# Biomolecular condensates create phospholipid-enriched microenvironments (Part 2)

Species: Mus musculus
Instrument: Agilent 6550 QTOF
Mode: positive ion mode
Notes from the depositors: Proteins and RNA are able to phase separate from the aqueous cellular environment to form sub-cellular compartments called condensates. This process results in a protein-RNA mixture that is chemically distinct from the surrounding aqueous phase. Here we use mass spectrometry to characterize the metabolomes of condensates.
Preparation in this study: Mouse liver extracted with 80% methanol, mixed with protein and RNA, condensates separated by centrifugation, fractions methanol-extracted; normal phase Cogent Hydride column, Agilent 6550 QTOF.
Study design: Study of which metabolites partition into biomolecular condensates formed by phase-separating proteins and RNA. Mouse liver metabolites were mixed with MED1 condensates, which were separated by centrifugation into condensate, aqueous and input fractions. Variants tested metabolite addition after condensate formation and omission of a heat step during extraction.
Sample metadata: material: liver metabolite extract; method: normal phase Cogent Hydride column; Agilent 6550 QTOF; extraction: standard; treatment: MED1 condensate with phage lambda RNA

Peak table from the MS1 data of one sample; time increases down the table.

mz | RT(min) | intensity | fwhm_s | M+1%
139.1 | 0.13 | 2.4e3 | 11 | -
284.3 | 0.14 | 1.5e3 | 25 | -
471.4 | 0.14 | 6.9e2 | 10 | -
610.6 | 0.14 | 5.3e2 | 15 | -
141.1 | 0.16 | 5.2e3 | 5 | -
566.5 | 0.16 | 1.0e3 | 25 | -
261.2 | 0.16 | 8.7e2 | 8 | -
353.3 | 0.18 | 2.6e3 | 6 | -
124.1 | 0.18 | 1.3e3 | 21 | -
265.2 | 0.18 | 1.1e3 | 8 | -
467.4 | 0.18 | 9.8e2 | 22 | -
293.3 | 0.18 | 9.8e2 | 9 | -
337.3 | 0.19 | 1.7e3 | 9 | -
246.2 | 0.19 | 1.6e3 | 18 | -
255.3 | 0.19 | 7.7e2 | 9 | -
486.4 | 0.19 | 6.9e2 | 12 | -
264.2 | 0.21 | 1.7e3 | 6 | -
221.2 | 0.21 | 1.2e3 | 22 | -
193.1 | 0.21 | 1.1e3 | 16 | -
582.5 | 0.21 | 1.0e3 | 15 | -
528.4 | 0.21 | 9.0e2 | 10 | -
359.3 | 0.21 | 9.0e2 | 8 | -
449.4 | 0.21 | 7.4e2 | 6 | -
468.5 | 0.23 | 1.6e3 | 26 | -
173.1 | 0.23 | 1.4e3 | 13 | -
423.4 | 0.23 | 1.2e3 | 21 | -
238.2 | 0.23 | 8.1e2 | 14 | -
373.3 | 0.23 | 7.9e2 | 7 | -
502.4 | 0.23 | 6.8e2 | 13 | -
359.3 | 0.23 | 5.9e2 | 9 | -
371.3 | 0.24 | 4.0e3 | 11 | -
276.2 | 0.24 | 9.9e2 | 26 | -
493.5 | 0.24 | 9.3e2 | 12 | -
210.1 | 0.24 | 9.2e2 | 11 | -
466.5 | 0.24 | 7.0e2 | 10 | -
209.2 | 0.26 | 2.0e3 | 7 | -
259.2 | 0.26 | 1.1e3 | 9 | -
394.4 | 0.26 | 7.7e2 | 5 | -
147.1 | 0.26 | 7.0e2 | 10 | -
289.2 | 0.26 | 6.1e2 | 14 | -
314.3 | 0.28 | 5.0e3 | 15 | -
181.1 | 0.28 | 2.7e3 | 11 | -
351.3 | 0.28 | 1.5e3 | 9 | -
340.3 | 0.28 | 1.3e3 | 7 | -
282.2 | 0.28 | 9.4e2 | 9 | -
540.5 | 0.28 | 8.6e2 | 13 | -
514.4 | 0.28 | 8.0e2 | 9 | -
419.3 | 0.28 | 8.0e2 | 9 | -
509.5 | 0.28 | 7.8e2 | 19 | -
226.2 | 0.28 | 7.4e2 | 7 | -
523.5 | 0.28 | 6.1e2 | 18 | -
223.2 | 0.29 | 2.5e3 | 5 | -
481.4 | 0.29 | 1.4e3 | 19 | -
280.2 | 0.29 | 1.3e3 | 13 | -
99.1 | 0.29 | 1.2e3 | 7 | -
218.2 | 0.29 | 1.0e3 | 16 | -
183.2 | 0.29 | 1.0e3 | 12 | -
291.2 | 0.29 | 8.6e2 | 19 | -
156.1 | 0.29 | 8.2e2 | 12 | -
405.3 | 0.29 | 7.5e2 | 8 | -
149.1 | 0.29 | 7.1e2 | 18 | -
389.3 | 0.29 | 6.7e2 | 20 | -
111.1 | 0.31 | 2.1e3 | 9 | -
399.4 | 0.31 | 1.2e3 | 6 | -
263.2 | 0.31 | 8.8e2 | 18 | -
345.3 | 0.31 | 7.3e2 | 10 | -
232.2 | 0.31 | 7.2e2 | 9 | -
225.2 | 0.33 | 2.5e3 | 13 | -
195.2 | 0.33 | 2.3e3 | 6 | -
264.2 | 0.33 | 1.9e3 | 8 | -
340.3 | 0.33 | 1.1e3 | 22 | -
430.4 | 0.33 | 9.0e2 | 8 | -
139.1 | 0.34 | 2.5e3 | 11 | -
387.3 | 0.34 | 1.1e3 | 19 | -
510.5 | 0.34 | 1.0e3 | 15 | -
321.3 | 0.34 | 1.0e3 | 8 | -
379.4 | 0.34 | 9.8e2 | 14 | -
333.3 | 0.34 | 8.4e2 | 12 | -
306.2 | 0.34 | 8.0e2 | 7 | -
484.5 | 0.34 | 7.9e2 | 11 | -
217.2 | 0.34 | 6.5e2 | 7 | -
521.5 | 0.34 | 6.2e2 | 7 | -
527.5 | 0.34 | 5.7e2 | 6 | -
371.3 | 0.36 | 3.1e3 | 8 | -
281.2 | 0.36 | 3.1e3 | 18 | -
482.5 | 0.36 | 1.1e3 | 25 | -
365.3 | 0.36 | 1.1e3 | 4 | -
194.2 | 0.36 | 9.2e2 | 8 | -
177.1 | 0.36 | 9.1e2 | 8 | -
212.1 | 0.36 | 7.3e2 | 7 | -
201.1 | 0.38 | 2.4e3 | 26 | -
409.4 | 0.38 | 1.3e3 | 6 | -
360.3 | 0.38 | 1.1e3 | 16 | -
307.3 | 0.38 | 1.1e3 | 9 | -
437.4 | 0.38 | 9.6e2 | 12 | -
396.4 | 0.38 | 8.8e2 | 12 | -
524.5 | 0.38 | 8.4e2 | 16 | -
473.4 | 0.38 | 8.3e2 | 15 | -
331.3 | 0.38 | 6.7e2 | 6 | -
405.3 | 0.38 | 6.6e2 | 24 | -
